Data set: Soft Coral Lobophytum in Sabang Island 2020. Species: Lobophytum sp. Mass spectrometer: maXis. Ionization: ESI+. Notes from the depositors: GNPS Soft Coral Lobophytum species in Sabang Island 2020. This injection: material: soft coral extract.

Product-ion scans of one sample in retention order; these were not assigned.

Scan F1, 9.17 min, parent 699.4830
|m/z|intensidad %|
|-----|-----|
|699.482|100|
|355.178|18|
|639.463|11|
|415.204|8|
|640.464|6|
|355.061|6|
|697.467|5|
|356.181|5|
|373.197|3|
|223.049|3|
|137.034|2|
|575.432|2|
|416.204|2|
|696.465|2|
|359.020|2|
|696.506|1|
|262.239|1|
|189.067|1|
|697.371|1|
|299.051|1|
|261.062|1|
|105.039|1|
|267.069|1|
|357.185|1|
|173.106|1|
|189.105|1|
|337.170|1|
|641.468|1|

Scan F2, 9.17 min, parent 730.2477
|m/z|intensidad %|
|-----|-----|
|313.263|100|
|276.254|92|
|549.484|41|
|311.247|40|
|314.264|38|
|259.224|24|
|309.230|21|
|277.259|20|
|339.182|19|
|368.305|18|
|272.247|17|
|350.291|14|
|319.179|14|
|728.485|13|
|530.485|12|
|294.266|12|
|352.311|11|
|547.469|10|
|548.493|10|
|123.088|10|
|550.481|9|
|710.558|9|
|727.493|9|
|184.052|9|
|137.106|9|
|727.967|9|
|147.092|9|
|260.230|8|

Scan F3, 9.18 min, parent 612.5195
|m/z|intensidad %|
|-----|-----|
|612.519|100|
|297.194|24|
|84.995|21|
|610.503|17|
|195.154|7|
|177.142|7|
|144.076|5|
|298.197|5|
|257.233|4|
|239.221|4|
|267.144|3|
|95.053|3|
|356.269|2|
|97.069|2|
|123.089|2|
|295.176|2|
|109.071|2|
|275.243|2|
|157.025|2|
|111.087|2|
|81.036|1|
|121.073|1|
|196.157|1|
|137.105|1|
|83.051|1|
|299.201|1|
|85.997|1|
|258.235|1|

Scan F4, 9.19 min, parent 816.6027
|m/z|intensidad %|
|-----|-----|
|816.604|100|
|798.592|31|
|799.595|19|
|104.076|17|
|184.051|16|
|556.468|11|
|750.553|9|
|745.494|9|
|132.074|9|
|814.587|8|
|283.004|6|
|800.594|6|
|751.553|5|
|557.475|5|
|746.493|5|
|687.500|4|
|687.483|3|
|178.086|2|
|138.064|2|
|462.163|2|
|747.495|2|
|688.482|2|
|158.939|1|
|554.512|1|
|339.177|1|
|500.500|1|
|752.564|1|
|295.139|1|

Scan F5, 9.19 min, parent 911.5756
|m/z|intensidad %|
|-----|-----|
|911.577|100|
|745.494|8|
|659.361|6|
|909.525|5|
|746.490|5|
|687.490|3|
|104.077|3|
|423.220|2|
|510.386|2|
|660.358|2|
|655.338|2|
|772.507|2|
|688.481|2|
|515.262|1|
|575.425|1|
|518.488|1|
|424.222|1|
|909.655|1|
|685.478|1|
|683.481|1|
|184.051|1|
|711.520|1|
|852.560|1|
|597.444|1|
|593.403|1|
|341.141|1|
|749.533|1|
|787.409|1|

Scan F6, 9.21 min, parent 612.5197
|m/z|intensidad %|
|-----|-----|
|612.520|100|
|297.193|24|
|84.995|20|
|610.505|12|
|195.154|7|
|177.141|6|
|144.076|5|
|298.197|5|
|239.221|4|
|257.232|3|
|267.144|3|
|356.272|2|
|97.069|2|
|95.053|2|
|123.088|2|
|275.242|1|
|111.086|1|
|109.071|1|
|121.072|1|
|137.105|1|
|153.139|1|
|196.157|1|
|295.178|1|
|157.026|1|
|83.051|1|
|171.044|1|
|313.262|1|
|299.198|1|

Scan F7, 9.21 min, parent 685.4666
|m/z|intensidad %|
|-----|-----|
|685.467|100|
|369.195|17|
|429.218|9|
|625.443|5|
|370.198|4|
|430.222|2|
|387.206|2|
|626.447|2|
|329.202|2|
|297.173|1|
|213.109|1|
|371.204|1|
|231.120|1|
|169.079|1|

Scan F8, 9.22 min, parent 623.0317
|m/z|intensidad %|
|-----|-----|
|623.032|100|
|540.003|79|
|477.985|26|
|558.016|23|
|393.963|16|
|455.982|14|
|475.989|14|
|541.007|9|
|415.966|9|
|413.969|8|
|331.943|7|
|351.950|7|
|289.930|5|
|457.978|5|
|165.140|5|
|207.155|4|
|287.934|4|

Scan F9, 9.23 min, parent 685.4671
|m/z|intensidad %|
|-----|-----|
|685.467|100|
|369.195|22|
|429.219|10|
|625.445|6|
|370.199|5|
|387.207|3|
|626.449|3|
|430.223|3|
|329.201|2|
|213.109|1|
|297.172|1|
|343.178|1|
|231.121|1|
|388.211|1|
|371.200|1|

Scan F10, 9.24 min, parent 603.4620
|m/z|intensidad %|
|-----|-----|
|329.200|100|
|213.108|76|
|197.076|73|
|297.171|71|
|279.161|69|
|195.097|42|
|169.079|42|
|311.188|35|
|253.142|27|
|347.212|27|
|171.094|26|
|237.147|25|
|330.204|23|
|185.076|22|
|231.121|21|
|298.175|21|
|223.094|17|
|187.091|17|
|255.159|16|
|269.176|15|
|315.184|15|
|214.112|15|
|229.104|14|
|280.163|14|
|185.110|14|
|245.138|13|
|261.149|13|
|215.089|12|

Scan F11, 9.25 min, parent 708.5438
|m/z|intensidad %|
|-----|-----|
|276.254|100|
|329.200|41|
|530.491|32|
|279.160|30|
|297.170|29|
|646.538|29|
|298.184|20|
|706.507|19|
|347.214|17|
|705.502|14|
|135.089|14|
|301.205|14|
|647.555|13|
|197.076|13|
|308.147|12|
|315.182|12|
|195.097|11|
|454.284|10|
|277.253|10|
|119.059|10|
|340.185|9|
|211.086|9|
|311.190|9|
|706.568|9|
|294.265|9|
|421.240|9|
|231.123|9|
|232.126|9|

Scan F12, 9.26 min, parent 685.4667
|m/z|intensidad %|
|-----|-----|
|685.466|100|
|369.195|21|
|429.218|10|
|625.444|6|
|370.198|5|
|626.449|3|
|430.222|3|
|387.206|2|
|329.200|2|
|297.172|1|
|371.201|1|
|213.109|1|
|388.207|1|
|231.117|1|
|627.451|1|

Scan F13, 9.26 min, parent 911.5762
|m/z|intensidad %|
|-----|-----|
|911.576|100|
|659.363|6|
|655.331|3|
|527.298|2|
|471.233|2|
|415.167|2|
|660.365|2|
|515.258|1|
|656.341|1|
|685.468|1|
|749.515|1|
|259.154|1|
|313.263|1|
|563.224|1|
|314.266|1|
|581.243|1|
|687.485|1|
|661.371|1|
|750.529|1|
|347.087|1|
|619.295|1|
|637.301|1|

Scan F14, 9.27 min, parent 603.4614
|m/z|intensidad %|
|-----|-----|
|297.172|100|
|329.200|98|
|213.109|88|
|197.075|88|
|279.160|86|
|195.096|56|
|169.079|50|
|311.190|42|
|493.271|42|
|225.057|39|
|171.094|34|
|253.143|31|
|347.213|30|
|185.075|30|
|330.205|28|
|237.146|26|
|231.120|23|
|245.138|20|
|223.095|20|
|185.111|19|
|261.146|18|
|255.158|18|
|280.165|18|
|269.174|17|
|315.183|17|
|214.111|17|
|298.177|16|
|187.090|16|

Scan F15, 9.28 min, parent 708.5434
|m/z|intensidad %|
|-----|-----|
|646.535|100|
|329.199|90|
|705.503|75|
|390.288|55|
|454.292|53|
|647.554|49|
|279.160|46|
|705.461|44|
|706.501|41|
|403.211|40|
|149.108|37|
|276.252|36|
|708.552|35|
|213.109|34|
|347.211|27|
|109.036|26|
|315.185|26|
|135.091|25|
|163.125|25|
|359.202|25|
|184.868|24|
|297.173|24|
|247.112|24|
|548.508|24|
|137.034|23|
|294.273|22|
|644.518|21|
|306.122|21|

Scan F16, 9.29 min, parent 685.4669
|m/z|intensidad %|
|-----|-----|
|685.466|100|
|369.195|21|
|429.218|11|
|625.443|6|
|370.198|5|
|430.222|3|
|387.206|3|
|626.447|2|
|329.201|1|
|213.108|1|
|297.172|1|
|388.210|1|
|350.299|1|
|371.204|1|
|231.120|1|
|279.160|1|
|187.092|1|
|137.070|1|
|189.106|1|

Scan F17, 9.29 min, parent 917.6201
|m/z|intensidad %|
|-----|-----|
|415.168|100|
|527.297|96|
|471.233|96|
|528.301|35|
|581.237|33|
|472.236|26|
|416.172|25|
|637.302|23|
|563.226|22|
|731.418|19|
|619.291|19|
|675.354|18|
|582.240|13|
|676.357|10|
|732.421|10|
|583.361|10|
|693.363|9|
|638.305|9|
|620.295|9|
|564.228|8|
|219.156|8|
|529.306|7|
|259.154|6|
|694.370|5|
|417.173|5|
|639.424|5|
|473.239|5|
|149.034|5|

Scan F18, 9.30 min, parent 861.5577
|m/z|intensidad %|
|-----|-----|
|415.169|100|
|471.232|70|
|527.297|70|
|528.301|25|
|472.237|23|
|416.171|21|
|184.051|15|
|675.359|14|
|581.235|13|
|563.231|13|
|731.420|12|
|163.088|10|
|582.238|10|
|619.292|9|
|219.155|8|
|267.107|7|
|620.293|7|
|417.176|7|
|732.430|6|
|583.366|6|
|676.353|6|
|859.559|5|
|637.300|5|
|473.242|5|
|307.213|4|
|309.225|4|
|564.233|4|
|861.554|4|

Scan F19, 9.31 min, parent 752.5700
|m/z|intensidad %|
|-----|-----|
|280.250|100|
|257.211|81|
|554.491|71|
|572.502|46|
|274.239|45|
|555.494|37|
|275.223|34|
|376.312|27|
|394.324|24|
|536.480|22|
|281.253|21|
|179.157|20|
|258.216|18|
|292.250|17|
|573.504|16|
|263.222|14|
|81.035|13|
|123.089|13|
|145.075|13|
|109.071|12|
|95.053|11|
|750.552|11|
|245.211|11|
|377.316|10|
|734.558|9|
|524.481|9|
|537.484|9|
|556.498|9|

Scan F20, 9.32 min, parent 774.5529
|m/z|intensidad %|
|-----|-----|
|774.553|100|
|346.261|2|
|612.496|1|
|771.508|1|
|772.510|1|
|494.304|1|
|613.502|1|

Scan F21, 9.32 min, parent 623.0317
|m/z|intensidad %|
|-----|-----|
|623.033|100|
|540.004|84|
|477.985|33|
|558.014|27|
|393.963|17|
|475.989|17|
|455.984|15|
|415.966|11|
|413.970|10|
|331.942|8|
|541.006|8|
|351.950|6|
|289.929|5|
|395.960|5|
|457.978|5|

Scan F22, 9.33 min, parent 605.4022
|m/z|intensidad %|
|-----|-----|
|605.401|100|
|225.058|41|
|545.380|24|
|433.251|11|
|207.045|11|
|546.383|9|
|493.272|9|
|602.440|7|
|179.048|6|
|226.062|6|
|603.445|5|
|161.036|4|
|490.313|3|
|434.254|3|
|321.120|3|
|494.280|2|
|189.035|2|
|208.049|2|
|489.315|2|
|197.064|2|
|299.137|2|
|381.143|1|
|281.124|1|
|547.385|1|
|133.037|1|

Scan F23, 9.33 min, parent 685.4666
|m/z|intensidad %|
|-----|-----|
|685.467|100|
|429.217|18|
|369.196|15|
|366.291|11|
|350.294|8|
|625.453|7|
|430.293|5|
|628.457|5|
|430.221|5|
|308.135|5|
|370.199|3|
|367.293|3|
|626.444|3|
|682.495|3|
|108.017|3|
|629.460|2|
|414.298|2|
|516.324|2|
|387.207|2|
|627.447|2|
|683.510|2|
|519.364|2|
|576.345|1|
|329.201|1|
|371.210|1|
|683.458|1|
|262.129|1|
|251.075|1|

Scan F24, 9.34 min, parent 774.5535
|m/z|intensidad %|
|-----|-----|
|774.553|100|
|346.262|2|
|612.496|2|
|613.499|1|
|771.502|1|
|494.305|1|

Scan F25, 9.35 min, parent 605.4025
|m/z|intensidad %|
|-----|-----|
|605.402|100|
|225.058|32|
|602.439|17|
|545.378|17|
|603.441|10|
|433.250|10|
|207.046|9|
|493.274|8|
|546.382|7|
|179.048|7|
|226.060|4|
|161.036|4|
|434.254|4|
|490.313|4|
|189.034|3|
|321.120|3|
|133.036|2|
|494.274|2|
|281.120|2|
|547.387|2|
|208.050|2|
|213.107|2|
|299.134|2|
|197.076|1|
|491.313|1|
|297.175|1|
|378.180|1|
|489.310|1|

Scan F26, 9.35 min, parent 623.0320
|m/z|intensidad %|
|-----|-----|
|623.032|100|
|540.003|74|
|477.985|29|
|558.014|23|
|475.989|14|
|393.963|13|
|455.983|13|
|415.964|10|
|413.971|9|
|331.944|8|
|541.006|8|
|351.950|6|
|369.194|5|
|457.979|5|
|353.946|4|

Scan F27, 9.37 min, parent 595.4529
|m/z|intensidad %|
|-----|-----|
|595.453|100|
|313.186|5|
|593.415|4|
|339.182|2|
|337.167|1|
|341.196|1|
|310.305|1|
|340.186|1|
|255.141|1|
|133.075|1|
|314.192|1|
|119.057|1|

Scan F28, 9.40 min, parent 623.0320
|m/z|intensidad %|
|-----|-----|
|623.032|100|
|540.004|81|
|477.985|30|
|558.016|24|
|455.982|17|
|393.964|16|
|475.988|15|
|415.965|11|
|413.969|9|
|331.943|9|
|541.005|8|
|351.949|6|
|457.979|6|
|289.929|5|
|333.940|4|

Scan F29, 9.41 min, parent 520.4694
|m/z|intensidad %|
|-----|-----|
|365.160|100|
|500.480|85|
|280.252|80|
|309.095|69|
|407.230|64|
|253.026|46|
|501.486|38|
|518.486|35|
|408.236|34|
|262.236|33|
|137.104|31|
|163.128|31|
|518.380|30|
|457.394|26|
|177.141|25|
|517.382|25|
|93.036|24|
|310.097|23|
|109.071|20|
|95.053|19|
|518.416|19|
|107.053|18|
|121.075|17|
|366.164|16|
|219.190|16|
|254.043|16|
|284.802|15|
|161.107|15|

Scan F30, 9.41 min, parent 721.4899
|m/z|intensidad %|
|-----|-----|
|721.500|100|
|469.312|31|
|719.487|17|
|467.274|16|
|465.255|14|
|470.313|13|
|569.448|13|
|320.136|9|
|468.275|7|
|441.115|6|
|493.279|6|
|718.483|5|
|466.259|5|
|497.300|4|
|497.392|4|
|719.596|4|
|605.455|3|
|703.496|3|
|262.239|3|
|570.462|3|
|376.209|3|
|590.486|3|
|718.567|3|
|589.477|3|
|313.205|3|
|463.237|3|
|104.079|3|
|442.129|2|

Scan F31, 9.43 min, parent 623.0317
|m/z|intensidad %|
|-----|-----|
|623.032|100|
|540.004|82|
|477.985|31|
|558.015|25|
|393.963|16|
|475.989|16|
|455.982|14|
|413.971|9|
|541.006|9|
|415.967|9|
|331.943|7|
|289.929|5|
|351.950|5|
|457.980|4|
|353.945|4|

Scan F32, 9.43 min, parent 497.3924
|m/z|intensidad %|
|-----|-----|
|497.393|100|
|181.028|43|
|153.030|14|
|109.035|13|
|309.095|9|
|365.160|8|
|137.033|6|
|182.030|5|
|184.866|4|
|366.168|3|
|125.031|3|
|217.030|3|
|110.037|3|
|79.020|2|
|310.092|2|
|253.027|2|

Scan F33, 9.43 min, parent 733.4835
|m/z|intensidad %|
|-----|-----|
|733.483|100|
|339.184|90|
|731.567|18|
|704.503|16|
|340.185|13|
|467.273|8|
|417.275|8|
|184.052|7|
|418.273|5|
|705.511|5|
|673.469|5|
|730.544|4|
|449.202|4|
|295.191|3|
|579.451|3|
|587.466|3|

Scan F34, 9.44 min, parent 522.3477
|m/z|intensidad %|
|-----|-----|
|519.362|100|
|520.366|55|
|407.233|22|
|408.240|10|

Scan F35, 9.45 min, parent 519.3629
|m/z|intensidad %|
|-----|-----|
|519.362|100|
|517.383|27|
|407.233|23|
|408.239|7|
|237.128|4|
|295.101|3|
|500.478|3|
|280.250|1|
|464.308|1|
|158.942|1|
|365.157|1|
|516.442|1|
|109.071|1|
|409.236|1|

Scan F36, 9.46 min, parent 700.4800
|m/z|intensidad %|
|-----|-----|
|700.479|100|
|320.139|19|
|640.455|13|
|256.118|6|
|641.457|6|
|321.141|5|
|369.193|5|
|588.350|5|
|528.328|4|
|449.263|4|
|274.124|3|
|302.126|3|
|451.276|3|
|698.515|3|
|639.463|2|
|631.489|2|
|589.353|2|
|275.130|2|
|429.220|2|
|369.105|2|
|121.073|2|
|631.438|2|
|137.031|2|
|228.120|2|
|377.198|2|
|303.134|2|
|370.200|2|
|416.194|2|

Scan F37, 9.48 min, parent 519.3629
|m/z|intensidad %|
|-----|-----|
|517.383|100|
|519.364|63|
|407.233|11|
|237.129|11|
|408.239|5|
|500.484|3|

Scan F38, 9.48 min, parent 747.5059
|m/z|intensidad %|
|-----|-----|
|747.506|100|
|495.289|16|
|493.277|9|
|687.482|4|
|745.506|4|
|744.490|3|
|496.295|3|
|494.283|3|
|688.480|2|
|237.206|2|
|311.245|2|
|313.255|1|
|497.294|1|
|745.573|1|
|147.091|1|
|510.179|1|
|509.185|1|
|345.203|1|
|184.870|1|
|189.071|1|
|175.123|1|
|359.249|1|
|399.279|1|
|149.106|1|
|454.293|1|
|184.048|1|
|519.361|1|
|684.457|1|

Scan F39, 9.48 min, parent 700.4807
|m/z|intensidad %|
|-----|-----|
|700.480|100|
|369.197|14|
|640.456|11|
|528.325|8|
|320.139|7|
|429.220|7|
|639.457|5|
|588.352|4|
|641.461|4|
|370.197|3|
|274.131|3|
|449.262|3|
|302.126|2|
|697.497|2|
|246.129|2|
|416.199|2|
|451.267|2|
|589.363|1|
|256.116|1|
|430.223|1|
|529.330|1|
|631.491|1|
|445.247|1|
|629.453|1|
|321.139|1|
|187.094|1|
|698.520|1|
|698.466|1|

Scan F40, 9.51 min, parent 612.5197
|m/z|intensidad %|
|-----|-----|
|612.521|100|
|297.192|23|
|84.995|22|
|502.314|11|
|610.504|11|
|609.415|10|
|195.152|8|
|298.198|5|
|177.142|5|
|503.314|5|
|355.178|5|
|257.229|4|
|610.412|4|
|465.297|3|
|390.182|3|
|239.221|3|
|123.087|2|
|267.141|2|
|357.197|2|
|144.077|2|
|356.270|2|
|391.184|2|
|157.024|2|
|191.120|2|
|359.211|2|
|372.175|2|
|121.073|2|
|267.255|2|

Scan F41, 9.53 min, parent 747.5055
|m/z|intensidad %|
|-----|-----|
|747.504|100|
|497.304|14|
|491.258|6|
|498.309|4|
|313.262|2|
|492.264|1|
|493.272|1|
|495.289|1|
|475.317|1|
|499.309|1|
|687.483|1|
|314.267|1|

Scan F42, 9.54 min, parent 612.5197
|m/z|intensidad %|
|-----|-----|
|612.520|100|
|502.309|30|
|297.193|27|
|84.995|14|
|503.317|9|
|610.503|9|
|195.154|8|
|390.181|7|
|177.141|7|
|609.414|6|
|610.414|5|
|357.196|4|
|95.055|4|
|144.074|4|
|239.222|4|
|298.199|3|
|109.071|3|
|257.232|3|
|356.272|3|
|167.121|3|
|267.145|3|
|355.190|3|
|85.998|2|
|391.185|2|
|157.026|2|
|558.381|2|
|147.092|2|
|121.073|2|

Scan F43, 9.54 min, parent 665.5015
|m/z|intensidad %|
|-----|-----|
|352.311|100|
|665.500|75|
|558.483|72|
|540.473|69|
|147.988|63|
|416.311|32|
|559.490|28|
|541.477|27|
|108.017|22|
|538.514|17|
|353.314|15|
|539.520|13|
|417.316|12|
|334.302|11|
|129.975|10|
|300.279|9|
|90.005|7|
|622.028|7|
|662.468|6|
|398.297|5|
|137.034|5|
|149.110|5|
|560.489|5|
|663.458|5|
|542.482|5|
|500.478|5|
|519.495|5|
|663.505|4|

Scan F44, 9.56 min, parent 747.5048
|m/z|intensidad %|
|-----|-----|
|747.505|100|
|497.305|18|
|491.258|7|
|498.310|6|
|492.260|3|
|313.261|2|
|499.312|1|
|239.220|1|
|475.324|1|
|493.264|1|
|314.267|1|
|690.508|1|
|185.018|1|

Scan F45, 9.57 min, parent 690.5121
|m/z|intensidad %|
|-----|-----|
|690.512|100|
|438.296|29|
|626.512|28|
|374.295|13|
|627.517|11|
|439.300|9|
|375.297|3|
|687.486|3|
|628.520|3|
|440.295|2|
|688.485|2|
|376.308|2|
|275.185|1|
|555.475|1|
|152.043|1|
|675.486|1|
|610.520|1|

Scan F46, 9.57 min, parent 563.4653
|m/z|intensidad %|
|-----|-----|
|313.262|100|
|307.215|20|
|135.090|20|
|282.266|19|
|310.299|15|
|233.171|13|
|215.160|13|
|149.107|12|
|314.266|12|
|561.421|10|
|109.071|9|
|121.072|9|
|107.057|8|
|311.301|8|
|95.054|7|
|327.325|7|
|205.173|7|
|308.219|7|
|257.233|6|
|91.021|6|
|130.059|6|
|283.264|6|
|147.092|5|
|133.073|5|
|281.279|5|
|561.132|5|
|337.166|5|
|83.050|5|

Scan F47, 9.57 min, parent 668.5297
|m/z|intensidad %|
|-----|-----|
|352.311|100|
|416.313|35|
|353.315|25|
|108.017|20|
|334.301|8|
|417.315|8|
|147.988|8|
|665.501|8|
|558.486|7|
|540.476|6|
|398.300|6|
|666.506|5|
|541.475|4|
|559.488|4|

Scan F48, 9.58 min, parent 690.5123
|m/z|intensidad %|
|-----|-----|
|690.512|100|
|438.296|46|
|626.513|30|
|374.295|21|
|627.518|15|
|439.298|13|
|375.298|4|
|687.484|4|
|628.519|4|
|376.309|3|
|688.483|2|
|152.042|2|
|440.296|2|
|451.276|2|
|275.186|2|

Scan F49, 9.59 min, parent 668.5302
|m/z|intensidad %|
|-----|-----|
|352.311|100|
|416.312|30|
|353.316|24|
|108.017|22|
|558.484|22|
|665.499|17|
|147.988|15|
|540.472|15|
|666.500|11|
|559.486|11|
|334.302|7|
|417.314|6|
|129.975|5|
|541.474|5|
|355.218|4|
|90.004|4|
|560.491|4|
|398.300|4|
|622.032|3|

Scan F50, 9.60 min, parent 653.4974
|m/z|intensidad %|
|-----|-----|
|653.498|100|
|532.506|4|
|650.540|3|
|276.254|3|
|371.230|3|
|514.495|3|
|651.470|2|
|137.032|2|
|411.284|2|
|119.056|2|
|203.085|1|
|369.199|1|
|500.475|1|
|518.493|1|
|175.052|1|
|397.189|1|
|334.299|1|
|593.413|1|
|353.193|1|
|399.205|1|
|107.055|1|
|337.159|1|
|313.183|1|
|271.151|1|
|95.055|1|
|184.865|1|
|651.550|1|
|81.035|1|

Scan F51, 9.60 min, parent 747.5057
|m/z|intensidad %|
|-----|-----|
|747.503|100|
|497.306|14|
|491.263|6|
|359.248|5|
|495.291|5|
|687.482|5|
|745.521|3|
|313.263|3|
|493.277|3|
|498.305|3|
|690.518|2|
|492.257|2|
|392.282|2|
|744.490|2|
|605.409|2|
|744.529|2|
|688.490|2|
|294.303|2|
|131.056|1|
|137.031|1|
|355.184|1|
|494.272|1|
|219.080|1|
|577.419|1|
|579.442|1|
|127.010|1|
|135.088|1|
|161.073|1|
